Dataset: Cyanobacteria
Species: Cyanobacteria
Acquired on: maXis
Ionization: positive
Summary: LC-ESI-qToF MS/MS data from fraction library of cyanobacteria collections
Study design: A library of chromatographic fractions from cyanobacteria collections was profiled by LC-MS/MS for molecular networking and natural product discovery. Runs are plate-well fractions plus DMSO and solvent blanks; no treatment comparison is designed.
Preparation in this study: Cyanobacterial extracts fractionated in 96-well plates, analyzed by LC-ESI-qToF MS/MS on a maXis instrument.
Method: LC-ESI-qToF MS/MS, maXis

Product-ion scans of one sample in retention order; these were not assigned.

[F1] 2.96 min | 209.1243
(191.1049) 100
(130.1245) 79
(124.9646) 66
(151.0711) 60
(145.1004) 53
(184.0906) 50
(147.1141) 48
(186.1053) 48
(199.0437) 48
(157.0413) 47

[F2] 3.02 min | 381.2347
(185.1119) 100
(379.1679) 57
(365.1920) 53
(364.1710) 51
(219.1006) 40
(331.1060) 40
(181.0840) 39
(354.0800) 36
(162.0417) 34
(186.1149) 34

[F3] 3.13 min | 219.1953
(105.0680) 100
(101.9492) 35
(122.1009) 23
(106.0742) 22
(217.1017) 21
(208.0880) 21
(182.0842) 19
(154.9631) 18
(163.0109) 17
(184.0231) 17

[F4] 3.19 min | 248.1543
(194.0915) 100
(221.1174) 79
(207.1066) 75
(220.1170) 73
(151.1172) 58
(201.0567) 48
(187.0828) 46
(201.1273) 44
(229.1955) 44
(144.9591) 43

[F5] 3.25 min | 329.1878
(307.2122) 100
(327.1538) 60
(223.1149) 51
(205.1086) 41
(145.1075) 30
(189.1012) 29
(188.0953) 29
(311.0968) 29
(162.9676) 28
(199.1082) 28

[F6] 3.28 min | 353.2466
(351.2122) 100
(177.0925) 23
(179.0999) 23
(340.1484) 22
(351.1738) 22
(214.9424) 21
(223.0746) 19
(200.0981) 18
(276.0999) 17
(291.0913) 17

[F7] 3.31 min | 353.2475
(351.2134) 100
(251.1659) 67
(340.9822) 52
(103.0615) 50
(282.0616) 49
(210.9516) 48
(226.1081) 45
(314.2986) 44
(309.0595) 42
(168.0916) 40

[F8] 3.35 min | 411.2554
(262.1528) 100
(161.0582) 69
(365.1862) 59
(251.1358) 56
(223.0923) 54
(409.2195) 51
(203.0538) 41
(287.1248) 41
(293.0742) 41
(137.0607) 39

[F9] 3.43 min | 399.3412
(340.2468) 100
(308.2198) 31
(397.1816) 24
(341.2459) 17
(224.1963) 11
(363.1720) 9
(327.1371) 9
(319.8842) 7
(142.8887) 7
(165.0910) 7

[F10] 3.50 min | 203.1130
(123.0585) 100
(181.0625) 76
(141.0343) 74
(165.0682) 74
(157.0863) 71
(141.9292) 67
(169.0582) 63
(147.1311) 62
(164.0765) 60
(187.0760) 60

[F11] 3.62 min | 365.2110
(207.0976) 100
(261.1434) 40
(205.0810) 29
(319.1520) 25
(263.1251) 13
(208.1030) 12
(363.1736) 12
(135.0389) 10
(149.0529) 9
(222.1213) 7

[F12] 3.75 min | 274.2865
(237.1558) 100
(133.0995) 87
(139.8806) 64
(149.0953) 57
(199.1053) 55
(256.1696) 54
(64.0337) 53
(206.0685) 52
(211.0630) 51
(162.1021) 49

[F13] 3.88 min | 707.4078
(365.1910) 100
(379.2419) 28
(207.0997) 26
(366.1965) 21
(319.1469) 16
(380.2468) 11
(349.1602) 10
(241.0778) 8
(349.1964) 8
(367.1973) 8

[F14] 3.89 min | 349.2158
(207.0983) 100
(347.1799) 76
(331.1867) 72
(332.1924) 67
(303.1544) 60
(262.1539) 53
(273.1432) 37
(301.1378) 36
(187.0702) 33
(333.2003) 30

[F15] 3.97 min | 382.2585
(318.2405) 100
(276.1881) 59
(322.9425) 42
(302.0768) 40
(170.1261) 40
(333.1842) 39
(123.0474) 37
(380.2434) 37
(165.1244) 35
(91.0528) 34

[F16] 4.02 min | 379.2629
(207.0961) 100
(318.2373) 66
(208.1067) 41
(260.1918) 41
(204.9789) 36
(365.1350) 36
(297.2363) 34
(261.1768) 34
(377.2242) 34
(152.0632) 32

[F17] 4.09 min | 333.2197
(331.1849) 100
(315.1888) 39
(105.0697) 33
(107.0472) 31
(194.9708) 28
(295.1693) 26
(317.2168) 25
(241.1226) 24
(259.1637) 23
(273.1974) 23

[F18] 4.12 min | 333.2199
(331.1881) 100
(239.1366) 57
(297.1858) 55
(123.1136) 53
(271.1580) 52
(145.0963) 51
(289.1786) 48
(144.0904) 45
(225.1335) 45
(147.0779) 44

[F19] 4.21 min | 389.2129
(343.1505) 100
(191.0662) 92
(245.1139) 69
(285.1461) 60
(355.1912) 31
(151.0350) 26
(325.1394) 25
(239.1048) 22
(231.0980) 20
(344.1525) 18

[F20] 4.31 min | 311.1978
(221.1483) 100
(137.0215) 78
(263.1581) 52
(309.1253) 35
(137.0982) 28
(235.1653) 27
(309.1560) 25
(220.1355) 23
(257.1936) 22
(262.1529) 21

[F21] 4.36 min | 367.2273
(207.0971) 100
(333.2014) 53
(334.2045) 20
(279.1174) 18
(221.1127) 17
(205.1177) 15
(208.1029) 12
(193.0825) 11
(195.0969) 11
(135.0749) 10

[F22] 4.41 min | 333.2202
(299.1985) 100
(315.1504) 98
(331.1871) 96
(159.0017) 65
(199.1139) 65
(317.2130) 63
(313.1814) 54
(178.9980) 52
(197.1388) 49
(217.1233) 49

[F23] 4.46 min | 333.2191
(331.1884) 100
(315.1486) 88
(271.1627) 79
(159.0013) 70
(191.1048) 63
(316.2121) 60
(258.0499) 55
(293.1700) 46
(165.1271) 44
(211.1051) 39

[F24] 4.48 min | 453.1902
(109.0670) 100
(223.1728) 98
(256.1158) 98
(131.0420) 89
(141.0650) 89
(391.2267) 88
(236.0345) 86
(332.3273) 86
(338.2240) 86
(364.1161) 86

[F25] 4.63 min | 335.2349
(333.1982) 100
(271.1637) 59
(147.0775) 49
(149.0932) 41
(261.1561) 39
(315.1932) 36
(299.2229) 34
(199.1057) 33
(191.0691) 32
(255.1867) 32

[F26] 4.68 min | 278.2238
(249.2330) 100
(203.0992) 93
(127.1096) 70
(179.0716) 68
(146.9257) 62
(237.0782) 62
(180.9390) 60
(201.1185) 60
(276.1537) 60
(107.9617) 59

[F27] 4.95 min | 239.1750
(179.1421) 100
(180.1460) 13
(162.9716) 10
(196.0925) 9
(109.0629) 8
(179.1048) 8
(221.1510) 7
(137.0583) 6
(199.9548) 6
(137.1380) 6

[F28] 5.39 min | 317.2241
(299.1998) 100
(315.2236) 69
(273.1819) 62
(279.2269) 39
(315.1881) 39
(239.1837) 37
(119.0822) 32
(199.1393) 32
(177.1576) 30
(227.1452) 30

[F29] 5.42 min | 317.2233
(299.1978) 100
(315.2305) 67
(300.2000) 46
(195.1292) 32
(159.1135) 29
(253.1685) 28
(303.9237) 26
(250.9439) 25
(302.8905) 25
(163.0822) 24

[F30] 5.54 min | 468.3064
(173.0907) 100
(432.7690) 92
(442.2360) 91
(149.1029) 89
(198.0874) 86
(338.2169) 83
(449.2494) 83
(289.0745) 80
(379.0403) 78
(384.2194) 77

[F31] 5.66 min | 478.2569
(220.1207) 100
(291.1254) 78
(382.1815) 78
(281.0130) 75
(111.0779) 70
(333.1661) 70
(351.0949) 67
(428.4899) 66
(413.6767) 64
(241.1194) 62

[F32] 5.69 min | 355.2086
(325.1756) 100
(349.3023) 57
(335.0473) 46
(261.2250) 44
(326.2095) 44
(133.1054) 39
(231.1312) 39
(109.0587) 38
(292.1964) 37
(279.1930) 36

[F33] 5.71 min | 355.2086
(325.1801) 100
(163.0745) 29
(267.1287) 29
(149.0555) 26
(261.1812) 26
(295.1124) 23
(300.1359) 21
(195.0986) 21
(296.2794) 21
(131.8681) 20

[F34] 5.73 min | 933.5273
(478.2319) 100
(480.2301) 36
(479.2347) 32
(481.2313) 10

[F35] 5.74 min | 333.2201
(246.1563) 100
(207.1703) 11
(205.1184) 10
(278.1446) 10
(207.0966) 7
(247.1588) 6
(189.1621) 5
(107.0827) 5
(271.1716) 5
(229.0719) 5

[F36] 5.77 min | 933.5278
(478.2327) 100
(480.2300) 32
(479.2341) 27
(481.2326) 9

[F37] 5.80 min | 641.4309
(333.2017) 100
(334.2021) 39
(355.1818) 39
(331.1831) 20
(246.1562) 20
(315.1892) 18
(207.0953) 16
(287.1553) 12
(208.1008) 11
(206.1242) 11

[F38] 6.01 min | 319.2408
(273.1831) 100
(299.1976) 46
(317.2883) 38
(147.0789) 37
(245.1496) 32
(121.0969) 28
(189.1261) 28
(185.1292) 26
(155.0920) 26
(145.0990) 25

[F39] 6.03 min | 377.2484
(344.2564) 100
(290.1843) 62
(345.2600) 32
(331.1881) 31
(235.1269) 28
(360.2258) 25
(375.2076) 25
(275.1581) 21
(359.2198) 20
(357.2018) 15

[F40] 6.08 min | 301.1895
(299.2018) 100
(281.1400) 96
(157.0943) 89
(119.9345) 76
(230.1186) 70
(281.2034) 62
(231.0888) 58
(143.0864) 57
(173.1316) 57
(91.0520) 56

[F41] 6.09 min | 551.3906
(313.1674) 100
(295.1572) 74
(331.1730) 60
(281.1401) 55
(263.1278) 49
(275.1974) 30
(299.1498) 26
(300.1569) 17
(279.1915) 16
(257.1866) 16

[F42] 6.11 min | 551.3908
(313.1675) 100
(295.1566) 89
(281.1418) 55
(263.1298) 50
(331.1771) 32
(299.1524) 23
(314.1710) 16
(296.1586) 15
(264.1325) 13
(105.0024) 11

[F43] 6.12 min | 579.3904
(301.1701) 100
(279.1894) 57
(280.1951) 40
(323.2188) 27
(147.1143) 22
(320.2252) 22
(321.2295) 21
(319.2194) 20
(324.2102) 17
(263.1334) 17

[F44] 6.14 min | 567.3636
(279.1912) 100
(279.1034) 45
(535.3054) 37
(309.2011) 36
(297.1116) 29
(329.1332) 29
(280.1952) 25
(179.0650) 23
(225.0734) 14
(313.1312) 13

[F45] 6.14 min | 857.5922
(301.1734) 100
(302.1761) 12
(579.3604) 11
(303.1784) 10
(313.1627) 8
(587.3627) 8
(551.3593) 6
(295.1567) 6
(574.3369) 5
(349.1637) 5

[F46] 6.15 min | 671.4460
(301.1729) 100
(302.1768) 32
(415.2040) 18
(303.1773) 14
(416.2111) 8
(417.2373) 7
(393.2230) 6
(669.4147) 6
(413.2248) 4
(414.2511) 4

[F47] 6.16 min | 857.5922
(301.1731) 100
(302.1763) 27
(579.3591) 20
(313.1685) 11
(551.3597) 9
(295.1573) 8
(331.1685) 7
(605.3784) 6
(573.3395) 5
(507.3032) 5

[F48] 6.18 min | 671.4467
(301.1729) 100
(302.1768) 24
(415.2027) 17
(669.4241) 9
(416.2101) 7
(279.1912) 6
(586.8147) 4

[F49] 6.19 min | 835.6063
(301.1740) 100
(579.3589) 61
(580.3617) 35
(302.1767) 22
(552.3570) 8
(303.1725) 7
(313.1600) 6
(581.3679) 6
(551.3658) 5
(192.1381) 4

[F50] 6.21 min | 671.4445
(301.1730) 100
(415.2092) 26
(302.1757) 19
(669.4284) 10
(363.2017) 8
(323.1182) 7
(414.2595) 7
(217.0502) 7
(317.1461) 7
(415.2777) 7

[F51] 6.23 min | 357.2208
(279.1913) 100
(191.0643) 21
(280.1949) 15
(355.2798) 6
(179.1419) 4

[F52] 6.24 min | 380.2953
(279.1905) 100
(301.1695) 28
(302.1703) 16
(362.2683) 16
(295.1595) 14
(281.1465) 14
(291.1492) 13
(281.1950) 12
(184.1339) 12
(110.0336) 11

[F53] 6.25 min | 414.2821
(396.2489) 100
(364.2179) 58
(240.0963) 49
(199.0929) 32
(179.0653) 30
(342.2388) 27
(397.2525) 26
(331.1503) 25
(371.1769) 22
(301.1711) 21

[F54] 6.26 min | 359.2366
(279.1900) 100
(280.1947) 44
(295.1669) 17
(179.1398) 16
(343.2475) 14
(241.1162) 12
(182.1519) 12
(313.1622) 10
(357.1999) 9
(279.1003) 9

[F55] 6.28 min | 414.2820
(396.2548) 100
(199.0938) 72
(231.0849) 71
(179.0660) 53
(301.1737) 53
(366.2385) 52
(397.2567) 47
(411.2698) 45
(364.2252) 43
(299.1564) 40

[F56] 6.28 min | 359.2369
(279.1914) 100
(222.1591) 21
(137.0582) 17
(280.1934) 15
(103.0536) 14
(179.1404) 12
(311.1581) 10
(357.2072) 8
(111.0429) 8
(172.0659) 8

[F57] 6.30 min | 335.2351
(206.1253) 100
(135.0772) 29
(207.1272) 16
(313.1693) 13
(333.1964) 12
(247.1284) 11
(317.2116) 11
(136.0801) 9
(314.1779) 9
(251.0954) 8

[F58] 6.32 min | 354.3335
(279.1905) 100
(329.1392) 25
(331.2998) 14
(151.0387) 11
(352.2174) 9
(313.1379) 9
(313.2891) 8
(213.1302) 7
(235.1641) 7
(241.1444) 7

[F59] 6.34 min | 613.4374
(301.1740) 100
(302.1773) 27
(357.1987) 19
(228.1049) 8
(279.1894) 7
(358.2208) 6
(149.0761) 6
(339.2000) 6
(227.0940) 6
(257.1156) 6

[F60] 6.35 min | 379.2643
(279.1915) 100
(280.1976) 43
(235.1279) 26
(377.2260) 25
(331.1689) 22
(250.1541) 22
(295.1560) 15
(362.2377) 14
(301.1730) 13
(346.2585) 10
